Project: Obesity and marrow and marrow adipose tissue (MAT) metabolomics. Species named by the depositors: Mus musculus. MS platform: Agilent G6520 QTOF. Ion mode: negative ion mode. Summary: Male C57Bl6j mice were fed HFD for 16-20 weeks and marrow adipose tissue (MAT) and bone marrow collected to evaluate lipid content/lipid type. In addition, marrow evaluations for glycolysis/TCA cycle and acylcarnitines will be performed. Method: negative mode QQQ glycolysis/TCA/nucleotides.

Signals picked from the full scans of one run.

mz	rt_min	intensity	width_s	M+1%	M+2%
636.295	2.25	1.8e3	9	-	-
769.372	2.25	1.8e3	8	-	-
361.130	2.25	1.8e3	15	-	-
534.230	2.25	1.6e3	16	-	-
766.357	2.25	1.6e3	31	-	-
825.389	2.25	1.5e3	9	-	-
596.285	2.25	1.4e3	12	-	-
694.333	2.25	1.4e3	7	-	-
684.313	2.25	1.4e3	8	-	-
682.309	2.25	1.3e3	9	-	-
748.359	2.25	1.3e3	14	-	-
630.307	2.25	1.2e3	5	-	-
686.326	2.25	1.2e3	19	-	-
474.210	2.25	1.1e3	5	-	-
734.357	2.25	1.1e3	7	-	-
57.036	2.25	9.4e2	12	-	-
799.368	2.26	2.0e3	6	-	-
823.392	2.26	2.0e3	7	-	-
819.393	2.26	1.9e3	5	-	-
813.377	2.26	1.8e3	4	-	-
835.398	2.26	1.7e3	7	-	-
787.386	2.26	1.6e3	5	-	-
809.379	2.26	1.6e3	8	-	-
853.395	2.26	1.6e3	6	-	-
780.366	2.26	1.5e3	7	-	-
841.401	2.26	1.5e3	7	-	-
944.947	2.26	1.5e3	6	-	-
638.296	2.26	1.4e3	6	-	-
833.394	2.26	1.3e3	5	-	-
538.243	2.26	1.3e3	8	-	-
895.437	2.26	1.3e3	4	-	-
762.358	2.26	1.3e3	31	-	-
831.397	2.26	1.2e3	5	-	-
843.405	2.26	1.2e3	5	-	-
851.402	2.26	1.2e3	5	-	-
827.390	2.26	1.1e3	5	-	-
847.407	2.26	1.0e3	6	-	-
879.433	2.26	9.4e2	6	-	-
718.350	2.26	9.0e2	11	-	-
794.957	2.28	1.9e3	5	-	-
